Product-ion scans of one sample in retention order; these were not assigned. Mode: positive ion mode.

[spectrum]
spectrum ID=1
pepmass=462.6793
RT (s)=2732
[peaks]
235.017		876
236.001		111
249.035		4421
250.246		1229
250.875		10000
426.993		125
442.876		128
443.918		108
444.922		248
460.810		254

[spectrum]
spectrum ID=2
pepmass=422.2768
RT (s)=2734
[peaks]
86.052		967
208.990		631
239.148		1164
291.074		609
360.062		620
360.938		606
362.063		939
363.049		1260
376.023		514
385.078		947
403.272		1023
404.225		2130
405.220		2039
420.012		10000

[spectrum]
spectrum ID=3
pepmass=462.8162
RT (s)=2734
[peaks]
235.071		688
248.970		3247
250.202		1094
250.871		10000
427.046		149
442.878		132
444.033		112
445.022		193
461.050		182

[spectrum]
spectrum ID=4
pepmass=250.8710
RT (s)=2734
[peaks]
213.087		194
230.100		399
230.803		1803
232.025		801
233.068		428
249.068		10000

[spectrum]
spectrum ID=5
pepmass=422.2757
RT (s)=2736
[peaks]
86.053		1143
239.053		1924
336.104		892
360.762		3762
363.094		1479
374.672		811
376.156		2014
385.020		882
386.131		990
386.992		787
403.037		4487
404.035		2070
405.031		6372
420.157		10000

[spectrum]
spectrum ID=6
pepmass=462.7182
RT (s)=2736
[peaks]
235.036		760
236.070		115
248.998		4182
250.219		1251
250.881		10000
426.861		103
442.989		115
444.083		116
444.909		175
461.096		190

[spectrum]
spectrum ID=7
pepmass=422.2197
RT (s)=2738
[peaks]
166.913		871
208.833		1118
239.143		1151
361.000		1936
362.000		1076
376.038		1141
376.984		694
384.818		1166
387.159		1347
387.841		699
402.996		3085
404.040		1660
405.117		5566
420.098		10000

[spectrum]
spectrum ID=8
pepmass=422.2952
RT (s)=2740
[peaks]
208.771		1232
235.036		557
239.122		2804
315.063		593
336.366		501
356.978		496
360.833		2027
362.954		1946
376.026		982
387.088		689
402.784		3141
403.892		1730
405.054		4232
420.022		10000

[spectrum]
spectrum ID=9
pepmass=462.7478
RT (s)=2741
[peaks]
234.984		847
236.015		131
249.017		3867
250.246		1702
250.891		10000
426.899		127
443.020		105
444.070		116
444.995		222
461.010		197

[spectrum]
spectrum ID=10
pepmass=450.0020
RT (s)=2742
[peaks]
234.964		10000
235.997		6587
236.998		6211
378.073		679
378.886		1208
395.902		3362
396.809		7065
412.980		845
414.112		925
414.872		2646
429.788		464
431.041		2854
432.518		3616
448.028		485

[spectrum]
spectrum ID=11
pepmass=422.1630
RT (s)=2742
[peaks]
86.049		600
209.001		804
239.086		1359
336.850		833
360.421		1207
361.109		1890
361.978		633
363.084		677
374.724		939
402.064		1038
403.150		3127
404.246		3169
405.084		4182
420.053		10000

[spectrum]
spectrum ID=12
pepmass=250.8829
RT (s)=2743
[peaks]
206.999		133
231.041		3804
232.052		1119
249.006		10000

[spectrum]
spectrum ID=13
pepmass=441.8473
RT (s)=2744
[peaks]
229.891		6826
334.998		3320
352.083		2311
352.807		5093
370.735		2267
384.136		3369
404.714		7100
405.840		2976
406.744		3530
422.170		2695
423.068		10000
424.238		9360
424.943		9531
440.012		2257

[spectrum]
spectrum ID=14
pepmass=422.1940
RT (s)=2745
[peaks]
208.900		826
239.051		2321
284.962		813
360.937		2522
363.000		1200
374.300		895
376.439		907
384.911		1079
386.709		1224
401.947		638
403.000		5415
404.032		1699
404.869		4072
420.133		10000

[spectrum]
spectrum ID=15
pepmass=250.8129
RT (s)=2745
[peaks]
231.135		4353
231.931		945
232.795		435
249.121		10000

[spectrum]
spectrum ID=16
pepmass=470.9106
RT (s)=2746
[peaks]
235.128		251
249.102		531
250.913		10000
251.988		844
258.978		407
384.060		1620
385.035		260
424.766		388
432.887		653
433.996		302
450.820		557
451.982		428
453.044		1006
468.994		855

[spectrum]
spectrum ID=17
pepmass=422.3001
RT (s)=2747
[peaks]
208.981		736
239.028		1690
336.852		736
361.012		2150
362.889		1609
376.100		1901
377.023		823
384.888		974
386.821		1514
402.484		1589
403.226		3161
404.134		1583
404.959		3008
420.031		10000

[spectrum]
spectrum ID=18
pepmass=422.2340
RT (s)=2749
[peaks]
86.097		1440
209.018		970
239.173		1424
361.050		1916
362.997		1027
375.265		652
376.314		958
380.208		937
386.797		998
402.086		756
402.931		2324
404.061		2445
405.089		4466
420.047		10000

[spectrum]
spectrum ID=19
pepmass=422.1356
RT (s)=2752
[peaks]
208.955		1167
239.187		2208
275.736		709
359.837		688
361.012		2777
361.835		803
363.075		1353
375.905		1260
376.683		600
385.016		1556
403.380		1153
404.050		1056
405.014		6077
419.986		10000

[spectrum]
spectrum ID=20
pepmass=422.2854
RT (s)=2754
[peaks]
86.102		922
239.068		2169
360.710		2976
362.053		592
363.140		1472
374.439		576
375.954		1506
377.069		815
386.168		602
386.963		650
402.845		2878
404.220		2827
404.965		2974
420.050		10000

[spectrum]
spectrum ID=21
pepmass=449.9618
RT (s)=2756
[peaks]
234.908		10000
236.015		7241
236.993		5757
378.007		725
378.821		1437
395.905		3162
396.798		6929
412.912		771
413.958		995
414.827		2827
430.186		961
431.048		1783
431.829		889
432.706		3206

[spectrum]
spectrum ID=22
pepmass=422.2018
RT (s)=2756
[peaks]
208.856		865
228.049		732
239.099		2876
240.160		764
361.006		2507
363.065		1378
374.886		2093
376.121		916
377.270		1080
386.961		1016
402.916		4336
404.025		1956
405.112		5291
420.011		10000

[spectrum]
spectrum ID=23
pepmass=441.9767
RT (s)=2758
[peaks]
229.996		6885
291.114		1617
335.035		1841
352.652		5254
381.107		1436
384.064		3232
388.809		1445
396.143		1445
404.708		2634
406.944		2661
422.140		2141
422.991		6616
424.032		5332
424.884		10000

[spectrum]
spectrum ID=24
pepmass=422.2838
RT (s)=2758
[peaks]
208.978		865
214.134		701
238.988		1867
360.356		865
361.055		1366
362.876		1480
374.936		1458
376.112		1577
377.034		1003
402.355		1197
403.179		3166
404.248		1741
404.991		3042
420.096		10000

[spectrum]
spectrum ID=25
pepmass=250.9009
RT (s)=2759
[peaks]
191.205		411
202.933		400
230.982		2964
232.958		1486
248.995		10000

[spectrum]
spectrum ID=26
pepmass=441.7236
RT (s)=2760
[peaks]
229.934		6704
291.012		2001
352.863		3435
381.006		1608
388.097		2177
394.362		2460
404.789		5195
405.876		1788
406.855		3140
422.116		2264
423.064		10000
424.101		7432
424.900		9502
440.042		2603

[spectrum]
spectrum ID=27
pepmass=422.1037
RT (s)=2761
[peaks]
208.887		1232
235.068		585
239.137		1919
240.031		533
360.907		1973
361.992		1028
363.058		1017
376.205		1539
384.827		1087
387.031		981
402.918		6235
403.978		2832
405.017		3330
420.096		10000

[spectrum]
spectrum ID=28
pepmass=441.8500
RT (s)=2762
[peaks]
229.979		6440
290.999		2009
334.921		2280
352.662		5073
370.400		2805
384.203		2893
394.058		2856
394.824		1855
406.692		4219
422.161		3301
423.044		10000
424.107		7373
424.934		9214
439.926		2456

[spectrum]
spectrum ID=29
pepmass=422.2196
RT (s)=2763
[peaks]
209.002		813
327.823		809
360.124		1174
360.955		2163
361.894		1363
362.863		848
374.680		853
384.945		1625
387.006		1163
402.070		1282
403.241		4984
404.350		1853
405.043		6602
420.055		10000

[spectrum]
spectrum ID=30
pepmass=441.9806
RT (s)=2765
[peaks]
229.942		8374
291.022		2268
334.939		3813
352.823		7046
370.342		2471
384.186		3376
388.233		2852
396.068		2937
404.778		5396
421.949		2710
423.200		10000
424.275		6602
424.973		9951
440.072		3584

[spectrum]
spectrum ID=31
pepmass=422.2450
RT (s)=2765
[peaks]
208.871		944
235.041		1019
239.101		2724
360.941		3476
362.064		1111
376.044		1637
377.087		1019
385.023		958
402.138		1081
403.170		4467
404.191		3257
404.956		4879
406.096		1029
420.085		10000

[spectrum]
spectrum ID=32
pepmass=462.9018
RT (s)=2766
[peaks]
234.974		624
235.980		121
249.012		2935
250.252		1149
250.899		10000
426.848		157
442.974		123
444.088		114
445.012		194
460.997		173

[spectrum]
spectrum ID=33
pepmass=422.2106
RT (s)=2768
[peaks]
208.985		1444
234.973		635
239.039		2361
361.066		2404
362.828		1065
374.240		950
376.988		795
384.706		696
386.842		652
402.221		864
403.057		3367
404.019		1794
404.901		3503
420.071		10000

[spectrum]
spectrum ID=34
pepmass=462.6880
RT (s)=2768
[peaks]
235.006		1118
235.937		105
249.024		4956
250.117		1204
250.912		10000
427.113		116
443.124		106
444.898		229
460.989		141

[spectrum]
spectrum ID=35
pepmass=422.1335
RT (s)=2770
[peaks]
208.960		723
239.036		1627
240.081		680
361.022		1707
361.966		693
363.071		831
374.996		963
376.282		679
384.665		904
386.972		1255
403.005		2896
404.308		3518
405.002		3828
420.021		10000

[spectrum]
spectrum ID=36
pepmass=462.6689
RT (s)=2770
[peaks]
234.997		1005
235.879		156
249.011		4832
250.122		1231
250.911		10000
426.957		119
442.836		109
444.938		243
461.056		134

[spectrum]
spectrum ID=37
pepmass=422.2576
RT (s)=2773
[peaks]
86.082		1690
208.946		901
234.973		961
239.127		1019
360.985		2356
362.950		883
374.989		980
376.102		1252
387.042		1261
402.225		1022
403.002		2846
404.021		1347
405.059		3937
420.059		10000

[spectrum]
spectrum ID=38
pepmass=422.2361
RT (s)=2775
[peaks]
209.093		817
238.999		1070
360.270		576
361.022		2029
361.910		1414
362.966		1764
374.954		742
376.143		880
384.838		846
402.473		2231
403.473		2930
404.964		3516
414.139		576
420.095		10000

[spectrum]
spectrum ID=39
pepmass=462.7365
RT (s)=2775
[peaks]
234.989		890
236.033		150
248.950		4458
250.132		1176
250.936		10000
427.064		101
442.906		162
444.111		152
445.031		246
461.048		176

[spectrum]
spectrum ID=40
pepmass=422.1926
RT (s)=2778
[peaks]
208.900		1521
239.161		2141
358.333		904
360.943		2847
363.076		1081
374.855		1324
376.195		2299
385.055		1800
387.207		1537
403.010		3823
403.989		3249
405.015		5422
406.142		1548
419.973		10000

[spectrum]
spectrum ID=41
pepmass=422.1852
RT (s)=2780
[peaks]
206.918		1016
208.978		1720
238.929		1757
336.240		1084
360.976		2993
362.001		1472
362.871		1723
374.934		1164
376.239		2395
387.106		1860
402.934		3642
404.143		2931
404.971		4278
420.037		10000

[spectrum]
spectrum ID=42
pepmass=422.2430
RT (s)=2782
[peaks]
208.971		1377
238.983		1069
361.004		1194
362.137		814
363.200		1746
374.800		1099
376.073		1165
377.226		1907
384.930		1249
386.949		1029
403.008		4810
403.970		1326
405.057		4910
420.065		10000

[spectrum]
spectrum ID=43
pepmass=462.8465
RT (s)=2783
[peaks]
234.936		842
235.902		172
248.942		4106
250.145		1475
251.012		10000
427.136		110
443.032		102
444.074		103
444.977		196
460.988		201

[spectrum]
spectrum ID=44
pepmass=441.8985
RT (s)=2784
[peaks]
230.050		5522
290.959		2074
335.013		1681
370.702		1906
384.040		3208
388.360		2089
394.189		2004
404.883		3838
406.789		2014
422.174		2443
423.051		7939
424.042		7109
424.862		10000
440.083		1895

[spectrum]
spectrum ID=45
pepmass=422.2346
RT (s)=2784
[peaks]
122.985		863
127.036		934
209.052		1445
238.971		2771
275.853		793
360.841		2859
362.973		1108
373.920		795
376.023		1530
401.939		927
402.846		2223
404.050		2639
405.002		3147
420.109		10000

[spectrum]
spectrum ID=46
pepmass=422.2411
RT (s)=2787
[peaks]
208.947		1004
238.965		3079
361.036		2195
363.084		1340
374.240		1084
375.099		1095
376.255		1643
385.073		1381
402.994		4625
403.989		1706
404.772		2534
405.399		915
411.929		1193
420.054		10000

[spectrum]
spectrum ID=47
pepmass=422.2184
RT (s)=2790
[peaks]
208.880		1131
239.100		2688
240.274		939
360.956		2178
362.032		851
362.964		985
374.907		1084
376.339		1655
384.896		1881
387.108		1168
402.837		2612
403.955		3406
405.045		4958
419.976		10000

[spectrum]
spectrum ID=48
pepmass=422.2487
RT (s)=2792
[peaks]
86.105		874
235.081		975
239.140		1972
361.215		2086
362.684		2098
374.018		831
374.886		1053
376.131		1981
377.212		770
401.924		943
403.032		3897
404.246		2022
405.100		4632
420.029		10000

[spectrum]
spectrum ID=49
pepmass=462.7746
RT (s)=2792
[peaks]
234.989		930
235.947		173
249.008		4346
250.151		1224
250.909		10000
426.985		146
442.910		153
444.945		278
460.865		224

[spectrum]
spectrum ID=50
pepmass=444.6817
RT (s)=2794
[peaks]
230.895		900
232.936		900
249.024		1282
251.017		10000
383.998		6372
385.089		1165
399.061		453
409.098		591
424.898		1583
426.127		1508
427.032		6553
427.923		1124
428.942		599
442.984		8682

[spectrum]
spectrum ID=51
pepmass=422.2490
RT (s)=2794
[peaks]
239.043		1555
360.375		712
360.989		1292
361.922		523
363.071		673
374.837		561
376.146		759
387.031		819
401.900		690
402.909		1604
403.944		1959
405.032		3931
406.251		635
420.106		10000

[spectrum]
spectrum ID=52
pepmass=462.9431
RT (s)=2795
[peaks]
235.031		671
235.985		136
249.003		3159
250.169		1119
250.906		10000
426.728		149
442.984		135
444.079		149
444.992		219
461.040		160

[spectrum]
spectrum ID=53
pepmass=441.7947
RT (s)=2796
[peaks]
230.010		3372
291.121		1423
334.941		2148
384.140		2155
394.025		2045
394.887		2433
404.886		2893
406.206		3123
407.065		2700
422.133		3262
422.958		9531
423.993		5771
425.003		10000
440.073		2666

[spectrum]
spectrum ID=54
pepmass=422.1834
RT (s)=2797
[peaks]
209.005		2007
239.093		2324
360.057		673
360.962		2310
363.194		1150
373.899		748
374.832		956
376.188		1187
384.844		2340
391.207		768
402.872		3779
404.197		1917
405.049		3613
420.019		10000

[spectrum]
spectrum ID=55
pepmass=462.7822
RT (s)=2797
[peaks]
234.991		938
236.006		117
248.964		4336
250.011		1038
250.948		10000
427.002		180
442.910		125
444.125		117
445.021		250
461.013		212

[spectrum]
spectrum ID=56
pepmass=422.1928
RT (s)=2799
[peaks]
171.191		820
208.965		2076
239.058		3262
240.094		932
361.002		4836
363.027		1616
376.156		1686
384.799		933
401.972		1338
402.990		5127
403.861		1957
405.038		8257
406.158		1003
420.209		10000

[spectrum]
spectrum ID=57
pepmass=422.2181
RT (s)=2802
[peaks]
208.954		1467
239.087		2478
336.253		741
360.351		825
361.040		2605
363.034		1174
376.152		1638
385.375		658
387.173		609
402.450		2485
403.368		1979
404.200		1924
405.140		2162
420.078		10000

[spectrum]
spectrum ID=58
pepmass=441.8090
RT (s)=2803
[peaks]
229.895		4521
352.866		3806
370.379		1963
383.380		2240
384.172		2335
394.816		2363
404.782		4185
405.855		2321
406.776		2942
422.047		2236
422.932		7271
424.101		7622
425.001		10000
440.058		2295

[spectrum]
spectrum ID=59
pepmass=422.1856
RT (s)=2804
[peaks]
208.999		1497
239.083		2620
275.078		865
360.977		2252
363.119		1624
374.940		1153
376.054		1744
377.075		912
384.999		1221
402.186		900
402.873		4021
403.998		2468
404.962		4395
420.021		10000

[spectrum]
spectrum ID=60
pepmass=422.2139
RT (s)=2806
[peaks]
86.086		1324
208.990		958
239.104		1406
360.809		1652
363.023		1383
376.014		1159
385.004		1028
386.131		905
387.100		1107
402.943		3669
404.027		2273
405.155		2585
405.977		787
419.967		10000

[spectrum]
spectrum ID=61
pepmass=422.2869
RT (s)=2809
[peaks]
86.101		1945
208.943		1160
239.053		2987
359.189		1443
360.815		2955
362.946		1147
385.035		1545
386.910		1150
402.441		2501
403.129		2084
403.907		1765
405.046		5746
405.935		1195
420.026		10000

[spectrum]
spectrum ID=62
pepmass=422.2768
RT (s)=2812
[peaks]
208.987		975
239.080		3960
251.138		547
360.985		1479
362.085		869
362.989		1336
374.088		463
376.082		723
377.155		1225
384.937		962
402.940		3248
404.262		3271
405.171		3546
420.042		10000

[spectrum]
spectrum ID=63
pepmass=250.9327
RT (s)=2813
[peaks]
125.994		188
189.110		352
231.089		2123
231.917		1279
248.993		10000

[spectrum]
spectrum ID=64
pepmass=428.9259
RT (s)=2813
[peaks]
234.922		2347
336.149		550
338.226		1631
339.186		231
366.107		486
382.007		1143
383.402		1125
384.075		10000
384.980		1724
408.859		594
409.920		267
411.116		1039
411.941		1276
426.872		681

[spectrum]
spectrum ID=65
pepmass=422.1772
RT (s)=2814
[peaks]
209.004		1230
238.995		2956
275.218		1084
361.214		2424
362.892		1986
375.030		1163
376.161		1816
384.698		1474
402.228		2378
403.236		4661
404.319		1881
404.928		3765
405.688		858
420.092		10000

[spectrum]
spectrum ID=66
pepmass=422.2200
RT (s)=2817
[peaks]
208.784		1495
235.084		898
239.115		3647
361.062		945
362.067		940
362.905		917
374.043		1193
375.089		747
376.244		2712
384.869		839
403.086		1913
404.087		2698
405.043		5703
420.070		10000

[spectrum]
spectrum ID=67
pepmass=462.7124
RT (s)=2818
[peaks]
235.064		1110
235.914		176
249.033		5610
250.102		1310
250.902		10000
426.992		127
442.975		132
444.042		141
444.951		280
460.827		508

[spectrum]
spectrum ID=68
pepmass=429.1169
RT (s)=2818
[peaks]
234.912		2588
336.145		499
338.215		1362
339.307		258
366.081		395
382.060		941
383.999		10000
385.153		1816
408.913		385
409.927		212
411.060		942
411.879		1316
412.925		229
426.938		781

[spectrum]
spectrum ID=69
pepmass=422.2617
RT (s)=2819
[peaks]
209.041		871
235.036		823
239.102		2096
360.939		3336
361.985		1115
362.874		2459
374.836		704
375.960		1418
386.995		909
402.713		5777
404.102		1343
405.108		4314
412.847		771
420.011		10000

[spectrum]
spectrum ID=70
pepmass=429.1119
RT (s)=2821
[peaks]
234.931		2678
336.238		549
338.182		1332
339.285		350
355.945		280
366.014		443
382.024		1044
383.934		10000
385.024		1959
408.906		423
411.137		1060
411.895		1271
412.893		242
426.974		724

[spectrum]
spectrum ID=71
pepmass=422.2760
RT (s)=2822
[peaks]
209.062		1099
234.996		923
239.071		2471
361.219		1770
363.082		850
374.926		821
376.056		1621
376.891		828
385.997		1388
402.418		1487
403.052		2637
403.992		2098
404.939		4329
420.104		10000

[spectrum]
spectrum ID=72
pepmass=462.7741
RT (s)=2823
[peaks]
234.995		1165
236.043		200
248.938		5962
250.220		1971
250.903		10000
426.927		179
443.040		150
444.194		196
444.967		247
461.010		511

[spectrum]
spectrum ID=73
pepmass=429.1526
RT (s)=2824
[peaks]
234.979		2820
336.115		520
338.221		1167
339.217		189
356.181		219
366.120		404
381.992		1035
384.011		10000
385.035		1949
408.954		314
409.953		207
411.042		718
411.847		1357
426.919		836

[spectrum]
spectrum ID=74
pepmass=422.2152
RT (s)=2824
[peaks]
208.973		695
239.175		2905
360.950		2253
362.892		1525
367.840		689
376.136		854
377.119		809
378.769		707
385.029		822
387.102		2000
402.903		3362
404.077		1907
405.043		3079
420.078		10000

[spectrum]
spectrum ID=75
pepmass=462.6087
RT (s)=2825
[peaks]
234.984		1685
236.008		228
249.010		8174
250.147		1890
250.864		10000
427.055		109
442.882		170
444.068		143
444.987		273
460.062		168
460.950		373

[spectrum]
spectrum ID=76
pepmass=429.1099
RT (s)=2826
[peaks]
234.903		2664
336.238		591
338.131		1289
339.288		270
355.847		292
366.029		363
381.979		1168
383.930		10000
384.998		1932
408.952		364
410.069		297
411.138		1080
411.908		1301
426.932		745

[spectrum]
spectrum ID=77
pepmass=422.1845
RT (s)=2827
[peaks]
234.994		972
239.047		2211
360.932		2006
361.925		964
363.065		2173
374.962		1188
375.879		768
377.212		964
386.760		1121
403.187		3635
404.243		3962
405.024		4280
406.080		1113
420.076		10000

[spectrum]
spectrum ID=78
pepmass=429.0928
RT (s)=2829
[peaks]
234.916		2817
336.239		660
338.162		1306
339.248		259
356.023		340
366.068		504
382.052		1132
384.008		10000
385.035		1982
408.935		539
409.975		262
411.179		1136
411.968		1200
426.967		966

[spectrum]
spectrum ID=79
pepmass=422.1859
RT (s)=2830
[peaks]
209.017		850
235.115		770
239.063		3425
361.135		1335
363.037		1442
375.258		825
376.222		844
377.064		1404
384.960		1255
402.877		5410
404.079		2031
404.996		6714
405.960		1163
420.077		10000

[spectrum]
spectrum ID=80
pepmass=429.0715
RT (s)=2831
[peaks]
234.986		2510
336.198		467
338.212		1443
339.180		233
356.146		416
366.133		526
382.028		1143
383.990		10000
385.003		1840
408.891		513
409.929		272
411.036		892
411.866		1628
426.849		691

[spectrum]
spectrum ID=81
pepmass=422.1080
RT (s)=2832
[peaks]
208.776		1147
239.158		4250
336.290		1536
360.971		1050
363.202		1166
374.942		1292
376.102		1494
377.218		1097
384.248		883
401.895		991
402.861		5566
404.036		3018
405.073		5396
420.008		10000

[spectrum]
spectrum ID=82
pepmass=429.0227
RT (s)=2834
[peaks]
234.938		2502
336.187		600
338.184		1382
356.181		297
366.050		607
381.411		285
382.127		1008
384.024		10000
385.095		1382
408.918		558
409.964		233
410.996		923
411.924		1459
426.935		726

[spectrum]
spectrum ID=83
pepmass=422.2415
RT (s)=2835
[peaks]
86.074		1785
208.979		1567
239.107		2041
361.012		2593
362.970		1469
376.076		1533
385.053		1536
387.027		1776
403.039		3509
404.203		3152
404.975		5206
406.029		1394
415.076		1427
420.112		10000

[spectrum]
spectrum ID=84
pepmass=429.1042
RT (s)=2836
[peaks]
234.904		2969
336.160		517
338.242		1249
356.118		408
366.123		513
382.053		1161
384.037		10000
385.073		1932
408.914		482
410.007		296
411.013		977
411.848		1525
413.026		296
426.934		740

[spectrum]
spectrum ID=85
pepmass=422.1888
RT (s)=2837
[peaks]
209.070		1213
239.153		3640
240.031		919
361.009		1061
361.851		790
362.953		1902
374.743		2174
376.171		870
384.910		2174
387.069		1127
403.008		6953
404.231		2654
405.026		5298
420.016		10000

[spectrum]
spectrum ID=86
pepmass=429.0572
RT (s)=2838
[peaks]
234.952		3003
336.249		833
338.134		1897
355.856		537
366.005		714
382.094		1238
383.373		1383
383.978		10000
384.985		1971
408.956		656
410.123		380
411.134		1489
411.917		1807
426.994		901

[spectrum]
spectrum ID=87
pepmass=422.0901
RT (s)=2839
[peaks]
264.958		1251
318.077		4442
362.156		6627
376.230		10000
379.824		2201
404.233		5068

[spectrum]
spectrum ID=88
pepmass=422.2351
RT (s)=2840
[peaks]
86.105		2004
208.940		1109
239.019		2004
342.214		1008
361.015		1642
363.020		836
374.854		896
376.097		849
377.000		1131
385.167		923
402.886		4924
404.017		2834
405.071		3572
420.010		10000

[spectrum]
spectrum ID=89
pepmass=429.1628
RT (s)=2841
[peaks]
234.921		2717
336.250		796
338.182		1292
356.099		453
366.055		564
382.059		1076
383.979		10000
385.010		1968
408.986		557
409.901		285
410.912		1233
411.867		1934
412.974		488
426.965		763

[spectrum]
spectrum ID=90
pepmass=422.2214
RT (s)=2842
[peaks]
86.080		1656
208.938		1081
239.101		2560
361.033		1148
361.998		746
363.053		1783
374.817		910
376.088		2152
402.021		750
403.104		4993
403.967		2050
405.042		5609
405.957		784
420.025		10000

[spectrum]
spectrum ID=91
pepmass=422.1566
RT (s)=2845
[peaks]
208.905		1579
238.962		4194
274.834		1888
361.100		2626
362.807		1920
374.883		1250
376.187		1267
384.725		2238
386.977		1072
402.326		1965
403.101		8468
404.167		3365
405.032		5531
420.028		10000

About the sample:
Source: Natronocalculus amylovorans
Instrument: LTQ XL
Preparation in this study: Freeze-dried biomass extracted by modified Bligh-Dyer, redissolved in hexane:isopropanol:water, analysed by normal-phase HPLC-ion trap MS (LTQ XL).
This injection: setting: hypersaline lake isolate; material: archaeal biomass lipid extract
Project: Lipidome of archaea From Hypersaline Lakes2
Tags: amylolytic natronoarchaea, sulfur-respiring haloarchaea, hypersaline lakes, lipids, archaea
MassIVE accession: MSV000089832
